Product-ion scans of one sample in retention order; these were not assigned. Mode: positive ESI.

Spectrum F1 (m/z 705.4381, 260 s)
strong (>30%): 644.010 705.439
medium (5-30%): 199.136 210.117 227.129 229.976 243.143 265.109 269.047 283.150 294.838 306.109 317.140 332.964 354.082 376.114 397.160 403.210 437.081 454.248 460.170 463.456 534.180 535.489 554.005 559.236 564.243 597.685 614.312 623.512 644.966 645.009 647.420 702.365 703.328 703.411

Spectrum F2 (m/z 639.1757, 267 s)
strong (>30%): 639.171
medium (5-30%): 173.044 173.118 193.046 211.049 229.093 243.064 244.041 264.133 287.060 292.192 307.052 321.109 328.111 332.057 349.054 349.077 405.430 462.092 469.127 485.024 515.119 533.149 540.009 542.819 547.109 553.105 576.226 602.012 604.145 607.148 607.195 617.845 621.155 635.838 637.315

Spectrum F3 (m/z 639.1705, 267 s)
strong (>30%): 639.171
medium (5-30%): 169.056 171.105 193.050 195.133 201.010 218.048 229.091 243.068 251.122 266.089 269.055 287.048 315.061 319.082 349.069 380.089 450.207 452.224 458.555 485.182 545.083 547.127 564.158 579.147 602.021 607.150 608.143 609.119 620.267 622.016 630.849 635.348 635.849 636.381 637.398

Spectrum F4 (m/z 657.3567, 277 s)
strong (>30%): 215.129 657.360
medium (5-30%): 121.100 134.089 154.929 165.019 189.111 233.066 235.162 259.151 280.695 298.103 307.037 309.130 338.091 347.208 363.109 403.946 440.712 448.106 464.077 479.844 484.999 539.289 551.370 562.096 572.132 572.298 585.205 627.707 637.862 644.322 654.375 654.862 655.272 655.304

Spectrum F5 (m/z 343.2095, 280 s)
strong (>30%): 343.212
medium (5-30%): 93.066 101.041 113.099 151.114 161.992 163.077 190.201 212.993 219.055 228.083 247.033 251.991 257.033 257.120 259.065 283.071 283.161 291.206 294.886 300.977 307.203 323.190 335.088 341.261 341.661
weak (<5%): 286.103 315.131 341.222

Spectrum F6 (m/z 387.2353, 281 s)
strong (>30%): 387.234
medium (5-30%): 107.090 116.994 118.001 133.106 140.042 160.047 171.112 183.103 237.022 243.159 246.099 254.160 256.120 267.952 285.044 287.122 301.185 305.044 314.162 316.128 319.106 333.174 334.979 362.951 363.217 366.062 368.267 385.223 385.259 385.299
weak (<5%): 269.100 309.162

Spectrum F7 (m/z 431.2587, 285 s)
strong (>30%): 431.260
medium (5-30%): 133.064 136.022 136.918 180.016 191.029 241.145 244.947 284.188 297.129 297.152 333.200 369.251 378.070 385.741 388.094 388.203 399.134 403.873 411.236 429.206
weak (<5%): 148.065 164.977 291.098 293.064 309.053 317.229 331.975 365.087 373.187 379.057 383.218 386.164 399.985 413.187 413.256

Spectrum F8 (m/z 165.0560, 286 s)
strong (>30%): 165.055
medium (5-30%): 125.986 151.022 162.044 163.040
weak (<5%): 109.102

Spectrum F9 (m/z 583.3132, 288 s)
strong (>30%): 583.309
medium (5-30%): 151.117 191.083 193.097 194.878 197.043 199.136 200.949 205.132 261.199 262.029 265.106 271.145 283.113 297.180 303.013 321.151 351.083 364.944 385.315 388.337 388.422 395.190 395.225 409.221 423.206 432.795 452.999 521.064 530.333 542.646 547.311 559.044 569.347 579.650 580.990

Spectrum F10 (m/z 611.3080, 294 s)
strong (>30%): 611.301
medium (5-30%): 125.096 135.120 139.080 153.093 201.020 207.127 210.123 227.132 237.070 243.102 267.166 283.972 298.976 300.126 304.217 310.665 312.923 321.254 331.137 384.982 397.232 404.947 423.167 423.203 424.195 430.316 437.209 468.275 482.290 521.179 548.519 582.334 587.827 591.372 609.332

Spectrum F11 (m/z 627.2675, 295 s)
strong (>30%): 624.037 625.034 627.270
medium (5-30%): 89.057 99.042 152.056 213.046 216.065 227.056 227.091 227.128 228.907 241.147 241.945 245.072 245.938 246.160 268.933 269.935 270.936 291.946 331.953 339.241 365.147 442.528 453.178 471.156 495.527 501.074 533.323 560.039 561.033 576.826 583.623 593.398 617.055

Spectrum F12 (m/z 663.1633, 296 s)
strong (>30%): 661.153
medium (5-30%): 525.597 663.158
weak (<5%): 155.003 215.128 263.239 268.931 281.101 325.181 335.937 337.229 357.015 391.247 405.093 450.171 454.264 491.247 492.107 515.271 516.115 516.951 544.102 565.313 587.582 601.140 621.113 626.123 643.140 643.358 644.150 652.284 659.456 660.323 660.999 661.359 661.403

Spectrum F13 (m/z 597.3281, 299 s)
strong (>30%): 597.325
medium (5-30%): 133.087 167.106 191.154 215.134 239.170 292.168 313.178 321.973 341.104 351.125 360.991 387.189 387.249 401.727 424.253 427.738 429.227 436.147 439.214 541.238 549.332 550.169 556.602 559.931 577.656 581.296 589.558 594.346 595.346
weak (<5%): 215.069 227.133 238.824 409.062 409.212 574.011

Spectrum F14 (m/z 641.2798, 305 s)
strong (>30%): 579.157 639.169 641.281
medium (5-30%): 89.058 137.025 169.051 179.038 227.061 227.130 228.009 228.064 259.073 263.081 339.097 377.070 391.078 415.163 419.082 427.089 441.095 453.180 455.105 459.100 469.118 501.118 503.132 511.102 512.101 534.289 543.127 561.133 561.175 580.157 589.120 594.057 621.180

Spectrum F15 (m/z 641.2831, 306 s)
strong (>30%): 639.170
medium (5-30%): 133.090 155.030 169.055 179.032 197.049 227.131 229.047 263.073 308.907 377.064 391.083 423.499 447.116 451.102 453.194 456.096 460.089 483.209 501.103 502.129 504.119 517.110 529.018 543.126 561.144 562.124 579.154 580.174 589.136 603.149 621.157 622.148 639.241 639.368 641.290

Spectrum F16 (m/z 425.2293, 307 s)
strong (>30%): 425.235
medium (5-30%): 97.101 146.071 186.151 207.013 223.978 230.127 266.958 281.226 285.019 288.048 310.012 313.156 318.866 329.950 337.006 352.920 362.978 369.237 379.058 385.003 386.104 392.155 393.969 403.029 406.272 408.221 413.081 423.272
weak (<5%): 183.020 202.977 308.039 341.137 377.012 391.139 401.230

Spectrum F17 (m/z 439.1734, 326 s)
strong (>30%): 439.175
medium (5-30%): 207.102 260.889 386.128
weak (<5%): 127.077 147.084 151.075 154.121 164.082 180.071 188.090 192.073 199.172 208.106 211.044 215.071 215.128 263.078 277.187 299.015 326.017 335.994 376.319 380.226 381.049 391.243 419.140 422.342 437.190 437.234

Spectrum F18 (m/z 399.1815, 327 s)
strong (>30%): 207.103
medium (5-30%): 119.089 135.079 151.112 157.099 165.134 181.083 184.991 199.094 207.069 208.107 234.897 245.078 257.127 273.101 294.966 344.082 345.782 353.162 357.147 359.098 367.063 371.172 376.683 379.286 391.104 397.251

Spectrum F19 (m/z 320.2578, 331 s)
strong (>30%): 320.258
medium (5-30%): 89.060 107.086 152.093 162.132 188.995 216.943 243.098 245.084 248.969 262.109 263.162 267.122 276.992 292.922 299.147 301.109 309.050 318.144
weak (<5%): 181.002

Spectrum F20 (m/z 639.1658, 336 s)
strong (>30%): 579.148 639.171
medium (5-30%): 110.029 137.021 169.100 175.076 179.034 201.115 224.114 231.101 256.121 279.113 293.211 326.175 331.156 339.104 339.254 352.367 355.081 378.074 388.975 391.056 439.112 447.165 453.448 479.246 483.110 527.966 561.139 562.162 562.313 580.151 589.128 598.056 603.157 621.165

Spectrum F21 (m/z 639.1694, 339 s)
strong (>30%): 579.155 580.153 639.175
medium (5-30%): 109.030 169.051 223.148 351.130 377.074 391.074 411.098 413.165 501.131 543.321 544.350 561.131 562.139 589.133 590.146 621.181 622.171 623.179 637.365
weak (<5%): 97.102 151.049 207.053 217.155 234.068 372.233 413.095 451.102 459.103 483.096 505.754 551.218 566.045 636.361

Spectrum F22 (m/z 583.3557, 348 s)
strong (>30%): 583.357
medium (5-30%): 99.050 116.071 199.013 263.126 271.033 289.059 295.176 308.812 317.008 349.969 351.955 352.970 367.263 382.379 387.239 413.185 414.995 428.516 442.688 468.234 499.824 501.541 503.126 511.996 532.149 535.016 541.548 552.170 554.805 571.355 580.362 580.847 581.317 581.354 581.849

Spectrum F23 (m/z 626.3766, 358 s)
strong (>30%): 623.032
medium (5-30%): 246.927 247.927 289.946 332.956 541.011 622.018 624.036
weak (<5%): 125.994 128.997 228.976 243.936 244.961 245.934 250.919 268.979 287.946 288.940 290.925 296.955 298.226 331.958 352.961 379.735 391.972 393.988 439.079 445.246 475.051 476.990 477.982 478.993 479.992 538.017 541.995 559.021

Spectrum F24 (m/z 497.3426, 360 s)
strong (>30%): 497.346
medium (5-30%): 227.131 277.010 284.096 333.202 414.080 415.186 433.193 479.216 495.820
weak (<5%): 97.104 204.980 229.122 233.154 235.038 240.993 245.155 251.077 254.147 264.000 275.008 277.175 278.813 283.176 301.096 303.074 308.914 309.245 327.196 363.684 393.180 400.400 409.150 409.227 456.181 465.212

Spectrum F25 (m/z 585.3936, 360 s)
strong (>30%): 585.393
medium (5-30%): 95.084 156.010 177.108 193.091 194.045 207.054 221.082 227.063 233.067 245.933 269.936 275.098 289.255 307.161 324.236 333.188 339.196 377.240 409.341 413.286 415.164 448.996 459.218 463.066 471.134 484.145 491.213 508.197 527.740 537.169 538.232 549.002 552.857 582.358 583.360

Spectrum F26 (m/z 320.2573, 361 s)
strong (>30%): 320.257
medium (5-30%): 139.958 166.097 188.866 191.058 240.122 247.176 263.128 277.072 288.181 296.082 305.090 307.952 309.700 318.163 318.209

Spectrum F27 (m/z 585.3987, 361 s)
strong (>30%): 585.396
medium (5-30%): 101.061 124.080 244.011 253.092 277.134 288.928 307.283 343.222 356.253 379.280 407.368 419.192 433.191 436.231 444.155 474.979 482.150 529.203 531.038 544.012 581.781 582.860
weak (<5%): 87.047 161.106 245.011 319.083 322.237 348.894 351.217 372.135 491.179 522.501 522.723 553.292 579.000

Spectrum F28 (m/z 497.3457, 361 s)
strong (>30%): 497.344
medium (5-30%): 111.041 159.022 245.140 287.116 307.120 309.171 317.167 396.476 398.231 415.192 415.222 446.792 454.149 466.139 480.213 486.048 494.303 495.328
weak (<5%): 80.952 145.104 191.979 197.136 258.993 282.978 349.016 412.793 445.256 453.170 457.730

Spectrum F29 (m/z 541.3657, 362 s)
strong (>30%): 263.128 541.365
medium (5-30%): 163.114 165.052 177.090 181.065 200.029 243.214 264.125 273.190 281.133 285.104 292.233 299.153 306.234 317.164 323.148 327.908 329.088 337.038 361.222 369.018 378.152 383.185 397.166 400.914 431.165 433.216 456.259 479.302 480.201 493.201 493.597 520.618 534.025 539.341

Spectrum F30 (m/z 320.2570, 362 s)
strong (>30%): 320.259
medium (5-30%): 166.997 249.048 250.870 254.932 296.153 318.245
weak (<5%): 188.926 246.099 273.239

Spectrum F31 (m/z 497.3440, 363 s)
strong (>30%): 497.345
medium (5-30%): 104.103 148.990 149.088 168.899 187.126 210.126 245.095 249.121 255.122 276.998 278.188 325.238 327.197 337.185 341.680 364.040 368.779 380.852 389.129 415.179 433.201 441.322 447.018 458.294 459.523 461.330 467.028 471.055 481.357 494.311 495.164 495.310 495.814
weak (<5%): 299.176 477.338

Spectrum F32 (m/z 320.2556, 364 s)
strong (>30%): 320.257
medium (5-30%): 115.053 133.968 144.036 219.024 230.934 251.077 271.111 303.158 303.241 313.996
weak (<5%): 145.015

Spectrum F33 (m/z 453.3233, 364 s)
strong (>30%): 453.318
medium (5-30%): 88.041 95.093 99.043 105.070 127.097 131.081 151.016 168.006 173.073 209.035 250.124 257.086 264.169 276.070 278.189 283.943 298.056 307.265 324.150 325.170 331.026 334.839 342.051 342.280 360.992 373.808 408.723 415.187 420.708 430.924
weak (<5%): 378.991 451.306

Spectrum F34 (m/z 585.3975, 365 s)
strong (>30%): 585.399
medium (5-30%): 125.057 141.082 278.199 301.144 357.069 466.231 500.929 509.081 583.390 583.657
weak (<5%): 85.092 117.068 123.044 149.141 199.147 221.032 225.046 233.138 315.203 337.990 343.252 351.222 371.201 386.192 397.149 427.367 437.216 445.058 464.346 523.243 525.288 553.247 564.443 573.865 583.189

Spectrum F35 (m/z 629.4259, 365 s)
strong (>30%): 629.420
medium (5-30%): 182.124 188.145 189.043 199.110 214.111 221.230 242.286 272.927 301.018 307.210 307.258 320.255 355.051 385.183 401.034 403.205 407.361 449.288 481.279 559.431 565.322 573.172 579.320 579.433 591.054 591.382 607.109 615.338 626.358 626.884 627.172 627.241 627.294 627.388 627.445

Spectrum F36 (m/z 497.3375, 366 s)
strong (>30%): 497.345
medium (5-30%): 129.069 155.070 195.062 211.203 213.133 222.969 242.929 243.149 251.086 256.939 280.076 337.009 345.073 351.074 385.066 387.773 393.174 396.264 407.139 415.180 428.193 430.872 456.692 459.808 465.239 473.169 477.411 481.338 494.332 495.342 495.388 495.795
weak (<5%): 263.958 275.186 409.938

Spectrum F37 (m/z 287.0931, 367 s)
strong (>30%): 287.093
medium (5-30%): 243.069 244.072 272.076
weak (<5%): 76.922 134.992 149.139 180.998 183.028 196.053 197.060 200.045 215.066 225.066 227.061 230.039 236.048 242.993 246.084 249.189 254.038 257.045 263.748 264.987 273.075 275.948

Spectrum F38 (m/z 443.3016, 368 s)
strong (>30%): 441.263 441.770 443.299
medium (5-30%): 89.060 115.075 123.113 128.156 137.134 139.104 146.112 147.114 201.883 239.155 247.204 265.101 268.185 290.218 380.059 383.245 385.169 385.191 386.163 389.108 423.211 423.518 437.251 441.321
weak (<5%): 102.068 195.017 262.916 342.193 344.177 392.149 408.087 413.006 417.223

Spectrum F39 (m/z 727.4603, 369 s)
strong (>30%): 727.457
medium (5-30%): 133.086 187.121 188.064 209.156 219.056 246.099 322.970 336.043 371.227 386.192 403.113 435.209 459.071 584.626 639.056 665.012 699.306 711.463 724.448
weak (<5%): 129.069 220.987 241.126 275.171 297.101 329.198 365.175 371.112 385.181 406.228 471.225 641.347 655.361 689.420 704.393 724.920

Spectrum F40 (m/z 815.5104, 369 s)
strong (>30%): 815.512
medium (5-30%): 163.112 215.116 241.932 315.157 339.176 340.866 419.185 425.182 452.102 468.115 479.239 706.568 811.487 812.458 812.953 813.480
weak (<5%): 200.102 264.879 283.095 319.229 341.139 359.079 460.818 464.097 563.239 608.319 651.189 729.365 747.164 757.486 781.489 784.581 811.558 812.230 813.438
